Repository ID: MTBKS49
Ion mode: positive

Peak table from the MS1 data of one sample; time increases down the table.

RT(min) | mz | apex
11.59 | 177.053 | 5.8e1
11.62 | 478.299 | 4.1e1
11.63 | 512.727 | 4.5e1
11.63 | 520.337 | 4.0e1
11.63 | 757.446 | 3.5e1
11.64 | 425.693 | 4.9e1
11.65 | 511.230 | 1.1e2
11.65 | 245.880 | 4.7e1
11.66 | 425.190 | 9.4e1
11.66 | 513.227 | 3.8e1
11.66 | 142.986 | 3.8e1
11.67 | 243.883 | 9.4e1
11.67 | 512.230 | 8.3e1
11.67 | 642.441 | 8.1e1
11.67 | 426.187 | 4.6e1
11.67 | 623.431 | 3.7e1
11.67 | 100.960 | 3.5e1
11.68 | 631.415 | 5.8e1
11.69 | 511.228 | 1.2e2
11.69 | 140.993 | 9.6e1
11.69 | 398.385 | 4.5e1
11.70 | 702.313 | 4.5e1
11.70 | 701.321 | 7.3e1
11.70 | 595.398 | 3.8e1
11.71 | 140.952 | 5.1e1
11.72 | 803.494 | 4.4e1
11.74 | 177.055 | 5.6e1
11.74 | 928.514 | 3.6e1
11.75 | 112.517 | 5.2e1
11.75 | 595.405 | 3.7e1
11.77 | 397.381 | 1.1e2
11.77 | 700.315 | 4.3e1
11.77 | 520.234 | 4.2e1
11.79 | 595.393 | 4.0e1
11.81 | 140.995 | 7.0e1
11.83 | 186.980 | 7.3e1
11.84 | 138.980 | 1.5e2
11.85 | 454.293 | 6.2e1
11.85 | 142.990 | 4.1e1
11.86 | 223.987 | 3.5e1
11.88 | 100.958 | 3.9e1
11.89 | 595.404 | 5.9e1
11.89 | 398.379 | 4.2e1
11.90 | 496.335 | 1.1e2
11.90 | 599.423 | 7.8e1
11.90 | 426.189 | 4.5e1
11.90 | 757.449 | 3.8e1
11.90 | 703.295 | 3.7e1
11.90 | 870.378 | 3.5e1
11.91 | 731.400 | 7.9e1
11.91 | 803.445 | 5.9e1
11.91 | 277.181 | 5.6e1
11.91 | 483.257 | 1.4e2
11.91 | 416.686 | 1.3e2
11.91 | 813.418 | 6.8e1
11.91 | 701.297 | 6.0e1
11.91 | 501.350 | 5.3e1
11.91 | 102.507 | 3.4e1
11.92 | 427.205 | 9.7e1
11.92 | 595.399 | 7.0e1
11.92 | 141.984 | 3.6e1
11.94 | 831.399 | 5.1e1
11.94 | 522.243 | 4.9e1
11.95 | 792.481 | 7.6e1
11.95 | 154.966 | 5.0e1
11.95 | 428.207 | 4.5e1
11.95 | 469.275 | 3.8e1
11.95 | 600.424 | 3.7e1
11.96 | 877.392 | 6.1e1
11.96 | 814.427 | 4.4e1
11.97 | 428.200 | 5.3e1
11.97 | 833.407 | 4.0e1
11.97 | 140.995 | 8.6e1
11.97 | 469.285 | 3.5e1
11.98 | 182.963 | 9.2e1
11.98 | 792.485 | 7.6e1
11.98 | 522.249 | 4.8e1
11.99 | 349.130 | 7.3e1
11.99 | 351.126 | 4.0e1
11.99 | 757.456 | 3.8e1
12.01 | 496.343 | 9.0e1
12.01 | 454.291 | 5.6e1
12.01 | 100.956 | 4.1e1
12.02 | 777.476 | 4.2e1
12.02 | 627.452 | 3.9e1
12.02 | 177.053 | 6.9e1
12.02 | 877.393 | 4.1e1
12.04 | 428.206 | 5.2e1
12.05 | 803.455 | 5.0e1
12.05 | 831.381 | 4.8e1
12.05 | 245.878 | 4.6e1
12.05 | 642.433 | 4.4e1
12.05 | 425.691 | 3.9e1
12.05 | 114.958 | 3.5e1
12.06 | 689.283 | 6.7e1
12.06 | 349.128 | 5.2e1
12.06 | 849.438 | 5.2e1
12.07 | 133.975 | 7.4e1
12.07 | 512.227 | 5.4e1
12.07 | 623.422 | 3.6e1
12.07 | 828.477 | 3.4e1
12.08 | 349.133 | 5.9e1
12.08 | 877.407 | 5.6e1
12.08 | 426.189 | 4.7e1
12.08 | 844.489 | 4.1e1
12.08 | 777.458 | 3.8e1
12.08 | 642.443 | 5.8e1
12.08 | 511.729 | 5.0e1
12.08 | 600.431 | 3.5e1
12.09 | 522.246 | 7.1e1
12.09 | 142.988 | 3.8e1
12.10 | 655.271 | 4.2e1
12.10 | 757.449 | 4.2e1
12.10 | 140.950 | 4.2e1
12.10 | 616.431 | 4.2e1
12.10 | 418.179 | 3.8e1
12.12 | 145.955 | 8.9e1
12.13 | 349.126 | 6.1e1
12.13 | 277.180 | 4.1e1
12.13 | 867.383 | 4.0e1
12.13 | 484.387 | 3.5e1
12.13 | 656.276 | 3.5e1
12.13 | 707.232 | 7.0e1
12.15 | 689.241 | 1.1e2
12.15 | 398.386 | 3.5e1
12.16 | 501.343 | 5.2e1
12.16 | 523.246 | 4.7e1
12.16 | 522.747 | 4.1e1
12.17 | 659.225 | 1.4e2
12.17 | 637.270 | 1.0e2
12.17 | 721.220 | 6.7e1
12.17 | 671.261 | 4.9e1
12.17 | 723.215 | 3.9e1
12.18 | 639.267 | 5.1e1
12.18 | 660.237 | 4.3e1
12.18 | 849.434 | 4.1e1
12.19 | 349.132 | 5.3e1
12.19 | 676.230 | 7.6e1
12.19 | 454.292 | 4.9e1
12.19 | 685.254 | 3.9e1
12.19 | 427.707 | 3.9e1
12.20 | 707.224 | 6.7e1
12.20 | 186.982 | 6.1e1
12.20 | 722.228 | 4.0e1
12.20 | 141.983 | 4.0e1
12.20 | 581.411 | 3.8e1
12.20 | 112.517 | 3.5e1
12.21 | 660.226 | 5.4e1
12.21 | 522.755 | 3.8e1
12.21 | 113.016 | 3.6e1
12.22 | 669.265 | 5.6e1
12.22 | 719.278 | 4.7e1
12.23 | 701.273 | 6.5e1
12.23 | 705.261 | 5.6e1
12.23 | 793.488 | 4.6e1
12.23 | 849.447 | 4.5e1
12.24 | 100.958 | 3.4e1
12.24 | 798.448 | 5.7e1
12.24 | 655.281 | 4.4e1
12.24 | 600.426 | 4.1e1
12.24 | 418.183 | 4.0e1
12.24 | 469.281 | 3.9e1
12.24 | 672.279 | 3.7e1
12.25 | 689.246 | 1.1e2
12.25 | 655.266 | 4.5e1
12.25 | 757.445 | 3.4e1
12.26 | 691.221 | 7.5e1
12.26 | 522.745 | 4.1e1
12.27 | 776.459 | 8.0e1
12.27 | 177.055 | 6.8e1
12.27 | 277.181 | 4.6e1
12.27 | 831.388 | 4.6e1
12.28 | 637.270 | 9.1e1
12.28 | 645.427 | 6.8e1
12.28 | 154.968 | 4.1e1
12.28 | 595.393 | 4.0e1
12.29 | 797.438 | 9.3e1
12.29 | 483.255 | 9.0e1
12.29 | 707.233 | 5.9e1
12.29 | 627.438 | 5.6e1
12.30 | 599.424 | 6.5e1
12.30 | 616.418 | 4.7e1
12.30 | 690.240 | 4.8e1
12.30 | 497.333 | 3.6e1
12.30 | 284.905 | 3.5e1
12.31 | 496.339 | 8.2e1
12.31 | 877.398 | 5.8e1
12.31 | 847.478 | 5.6e1
12.31 | 831.380 | 4.5e1
12.31 | 731.403 | 4.1e1
12.32 | 397.385 | 6.3e1
12.32 | 140.955 | 5.4e1
12.32 | 832.405 | 3.8e1
12.33 | 615.415 | 1.2e2
12.33 | 349.128 | 6.2e1
12.34 | 245.883 | 4.6e1
12.34 | 418.186 | 3.5e1
12.35 | 141.981 | 3.9e1
12.35 | 842.514 | 5.0e1
12.35 | 142.990 | 4.3e1
12.36 | 442.203 | 7.5e1
12.36 | 205.086 | 5.0e1
12.36 | 660.239 | 4.3e1
12.36 | 701.250 | 3.7e1
12.37 | 640.271 | 5.3e1
12.37 | 881.426 | 3.8e1
12.38 | 441.203 | 1.5e2
12.39 | 639.276 | 1.2e2
12.39 | 279.159 | 8.5e1
12.39 | 655.279 | 6.2e1
12.40 | 645.437 | 1.1e2
12.40 | 707.233 | 6.1e1
12.40 | 721.235 | 6.0e1
12.40 | 847.484 | 5.3e1
12.40 | 219.989 | 4.7e1
12.40 | 100.959 | 3.7e1
12.41 | 276.051 | 7.9e1
12.41 | 139.987 | 7.4e1
12.41 | 381.080 | 4.0e1
12.41 | 223.990 | 3.4e1
12.42 | 597.407 | 6.7e1
12.42 | 142.990 | 4.4e1
12.42 | 673.461 | 4.3e1
12.43 | 527.239 | 9.0e1
12.43 | 691.228 | 6.7e1
12.43 | 528.238 | 5.9e1
12.43 | 442.703 | 5.0e1
12.43 | 623.421 | 4.5e1
12.43 | 686.266 | 3.5e1
12.44 | 638.273 | 1.1e2
12.44 | 671.273 | 6.8e1
12.44 | 515.336 | 5.6e1
12.44 | 703.259 | 4.5e1
12.44 | 723.225 | 4.1e1
12.45 | 757.456 | 5.2e1
12.45 | 245.880 | 5.0e1
12.46 | 177.053 | 6.4e1
12.46 | 631.419 | 6.1e1
12.47 | 641.440 | 9.5e1
12.48 | 528.244 | 6.5e1
12.49 | 689.236 | 8.8e1
12.50 | 691.218 | 5.7e1
12.51 | 285.168 | 4.1e1
12.51 | 655.453 | 3.5e1
12.52 | 669.267 | 5.3e1
12.52 | 757.461 | 4.9e1
12.52 | 685.257 | 4.2e1
12.53 | 154.967 | 4.5e1
12.53 | 442.699 | 3.5e1
12.54 | 637.265 | 8.1e1
12.56 | 615.417 | 6.1e1
12.57 | 614.413 | 6.5e1
12.57 | 642.444 | 4.6e1
12.57 | 528.238 | 4.5e1
12.57 | 656.282 | 4.3e1
12.57 | 511.241 | 3.8e1
12.59 | 278.049 | 4.4e1
12.61 | 655.284 | 4.9e1
12.61 | 381.085 | 3.8e1
12.62 | 531.355 | 4.3e1
12.62 | 112.516 | 3.8e1
12.64 | 515.328 | 5.1e1
12.65 | 140.996 | 7.6e1
12.65 | 297.070 | 4.5e1
12.65 | 285.168 | 4.2e1
12.65 | 141.984 | 4.0e1
12.65 | 727.443 | 3.5e1
12.66 | 383.160 | 1.1e2
12.66 | 639.283 | 9.0e1
12.66 | 881.430 | 5.1e1
12.66 | 848.478 | 3.6e1
12.67 | 842.516 | 5.4e1
12.67 | 384.158 | 5.3e1
12.67 | 219.992 | 5.0e1
12.67 | 831.474 | 4.6e1
12.67 | 815.458 | 4.1e1
12.67 | 659.397 | 3.7e1
12.67 | 137.964 | 3.6e1
12.67 | 598.420 | 3.6e1
12.68 | 469.277 | 1.2e2
12.68 | 726.438 | 7.4e1
12.68 | 479.203 | 6.6e1
12.68 | 483.257 | 6.4e1
12.68 | 727.458 | 4.2e1
12.68 | 279.157 | 8.7e1
12.68 | 847.477 | 6.0e1
12.68 | 863.436 | 5.9e1
12.68 | 811.350 | 4.3e1
12.69 | 461.321 | 5.6e1
12.69 | 909.414 | 5.3e1
12.69 | 838.525 | 4.8e1
12.69 | 205.087 | 4.5e1
12.70 | 547.361 | 6.8e1
12.70 | 845.451 | 6.8e1
12.70 | 205.084 | 5.1e1
12.70 | 899.390 | 3.8e1
12.70 | 663.370 | 3.5e1
12.70 | 621.264 | 3.5e1
12.70 | 558.390 | 3.4e1
12.71 | 595.399 | 1.3e2
12.71 | 114.958 | 4.2e1
12.71 | 416.188 | 3.9e1
12.72 | 824.516 | 1.3e2
12.72 | 478.203 | 1.0e2
12.72 | 433.694 | 7.3e1
12.72 | 530.358 | 7.2e1
12.72 | 596.393 | 5.4e1
12.73 | 557.381 | 8.8e1
12.73 | 863.421 | 7.0e1
12.73 | 673.281 | 6.4e1
12.73 | 807.486 | 4.7e1
12.73 | 856.416 | 4.1e1
12.73 | 141.984 | 3.9e1
12.74 | 627.426 | 1.4e2
12.74 | 731.399 | 1.2e2
12.74 | 427.201 | 4.5e1
12.74 | 825.513 | 7.1e1
12.74 | 111.519 | 6.3e1
12.74 | 186.980 | 6.1e1
12.74 | 408.265 | 5.9e1
12.74 | 671.268 | 5.6e1
12.74 | 478.705 | 5.1e1
12.75 | 646.437 | 9.6e1
12.75 | 757.452 | 6.9e1
12.75 | 638.269 | 6.8e1
12.76 | 852.543 | 5.3e1
12.76 | 640.282 | 4.8e1
12.77 | 595.399 | 1.3e2
12.77 | 597.409 | 7.5e1
12.77 | 631.409 | 6.5e1
12.77 | 740.447 | 5.2e1
12.77 | 470.282 | 3.8e1
12.78 | 527.239 | 6.5e1
12.78 | 674.288 | 4.1e1
12.78 | 864.423 | 3.7e1
12.79 | 409.270 | 9.5e1
12.79 | 658.286 | 4.9e1
12.79 | 832.453 | 4.0e1
12.79 | 674.278 | 3.7e1
12.79 | 223.987 | 4.4e1
12.79 | 835.450 | 4.2e1
12.79 | 834.454 | 3.6e1
12.79 | 672.273 | 3.5e1
12.80 | 775.459 | 6.4e1
12.80 | 515.330 | 5.5e1
12.80 | 621.278 | 4.0e1
12.81 | 628.425 | 6.4e1
12.81 | 759.461 | 5.4e1
12.81 | 689.284 | 5.0e1
12.81 | 349.138 | 4.4e1
12.82 | 838.517 | 6.3e1
12.82 | 828.498 | 6.3e1
12.82 | 621.270 | 4.8e1
12.83 | 655.273 | 7.9e1
12.83 | 831.471 | 6.5e1
12.83 | 140.973 | 5.5e1
12.83 | 741.452 | 5.0e1
12.83 | 575.395 | 4.5e1
12.83 | 691.406 | 4.1e1
12.84 | 671.276 | 4.8e1
12.85 | 615.414 | 9.9e1
12.85 | 617.421 | 3.9e1
12.85 | 845.441 | 5.9e1
12.85 | 629.414 | 3.8e1
12.86 | 479.198 | 5.4e1
12.86 | 849.452 | 4.2e1
12.86 | 384.155 | 4.0e1
12.87 | 759.457 | 6.8e1
12.87 | 740.450 | 4.2e1
12.88 | 479.207 | 4.8e1
12.88 | 727.448 | 3.5e1
12.89 | 461.322 | 6.0e1
12.89 | 661.399 | 4.2e1
12.89 | 625.432 | 3.6e1
12.90 | 469.276 | 9.0e1
12.90 | 434.192 | 4.9e1
12.90 | 133.976 | 3.6e1
12.90 | 487.341 | 3.5e1
12.90 | 803.483 | 8.5e1
12.90 | 833.457 | 7.7e1
12.91 | 430.198 | 9.4e1
12.91 | 637.257 | 4.6e1
12.91 | 621.277 | 4.2e1
12.91 | 427.201 | 4.1e1
12.91 | 598.412 | 3.9e1
12.91 | 852.556 | 3.8e1
12.92 | 830.477 | 1.2e2
12.92 | 433.698 | 6.6e1
12.92 | 596.406 | 6.0e1
12.92 | 631.401 | 6.0e1
12.92 | 623.417 | 6.0e1
12.92 | 863.405 | 4.8e1
12.92 | 581.410 | 4.1e1
12.93 | 825.486 | 1.0e2
12.93 | 599.422 | 7.3e1
12.93 | 807.480 | 4.2e1
12.93 | 741.466 | 3.7e1
12.94 | 825.504 | 1.3e2
12.94 | 732.392 | 4.7e1
12.95 | 689.279 | 7.9e1
